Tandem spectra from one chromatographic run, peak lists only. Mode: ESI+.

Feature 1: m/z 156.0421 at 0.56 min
+++ above 30% of base peak at m/z 156.042.
++ 5-30% at m/z 72.937 / 73.938 / 74.097 / 90.948 / 113.964 / 114.966 / 115.964 / 130.062 / 131.974 / 132.978.
+ below 5% at m/z 52.915 / 60.014 / 60.934 / 116.002 / 143.818.

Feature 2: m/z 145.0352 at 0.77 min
+++ above 30% of base peak at m/z 122.019.
++ 5-30% at m/z 84.960 / 97.008 / 121.966.

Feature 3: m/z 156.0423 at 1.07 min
+++ above 30% of base peak at m/z 113.964 / 156.042.
++ 5-30% at m/z 72.937 / 73.938 / 74.097 / 90.948 / 115.964 / 130.063 / 131.974.
+ below 5% at m/z 70.953 / 95.912.

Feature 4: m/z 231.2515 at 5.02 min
+++ above 30% of base peak at m/z 231.251.
++ 5-30% at m/z 57.070 / 62.061 / 70.915 / 84.960 / 148.062 / 167.950 / 173.880 / 189.975 / 210.922.

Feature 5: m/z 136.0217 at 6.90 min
+++ above 30% of base peak at m/z 136.022.
++ 5-30% at m/z 136.062 / 136.087.
+ below 5% at m/z 135.116 / 136.077 / 136.112.

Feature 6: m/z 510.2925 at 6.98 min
+++ above 30% of base peak at m/z 104.107 / 167.980 / 449.240.
++ 5-30% at m/z 62.982 / 91.913 / 124.937 / 472.017 / 510.293.
+ below 5% at m/z 67.083 / 91.016 / 152.162 / 181.175.

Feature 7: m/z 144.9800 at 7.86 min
+++ above 30% of base peak at m/z 121.966.
++ 5-30% at m/z 62.929 / 103.955.

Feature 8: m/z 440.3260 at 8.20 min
+++ above 30% of base peak at m/z 440.326.
++ 5-30% at m/z 158.034 / 305.281.
+ below 5% at m/z 85.997.

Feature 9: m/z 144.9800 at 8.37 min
+++ above 30% of base peak at m/z 121.966.
++ 5-30% at m/z 62.929 / 103.956.

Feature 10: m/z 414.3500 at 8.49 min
+++ above 30% of base peak at m/z 151.075 / 191.107 / 414.349.
++ 5-30% at m/z 150.067.

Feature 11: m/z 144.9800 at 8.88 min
+++ above 30% of base peak at m/z 121.966.
++ 5-30% at m/z 62.929 / 103.956.

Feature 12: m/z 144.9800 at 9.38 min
+++ above 30% of base peak at m/z 121.966.
++ 5-30% at m/z 62.929 / 103.956.

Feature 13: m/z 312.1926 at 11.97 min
+++ above 30% of base peak at m/z 192.911 / 248.900 / 266.912.
++ 5-30% at m/z 84.960 / 102.970 / 148.087 / 174.900 / 189.114 / 210.920 / 220.905 / 230.141 / 230.891 / 238.915 / 254.140 / 271.165 / 312.192.

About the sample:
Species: Mus musculus
Acquired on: Q Exactive
Material: feces
Method: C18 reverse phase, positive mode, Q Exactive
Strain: C57BL/6N
Social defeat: SHC
Latitude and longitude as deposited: 40.10 N, 107.25 W
Treatment: vehicle (borate-buffered saline)
Setting: chronic disruption of rhythms
Time: day 62
Title: ONR Primary - Stool
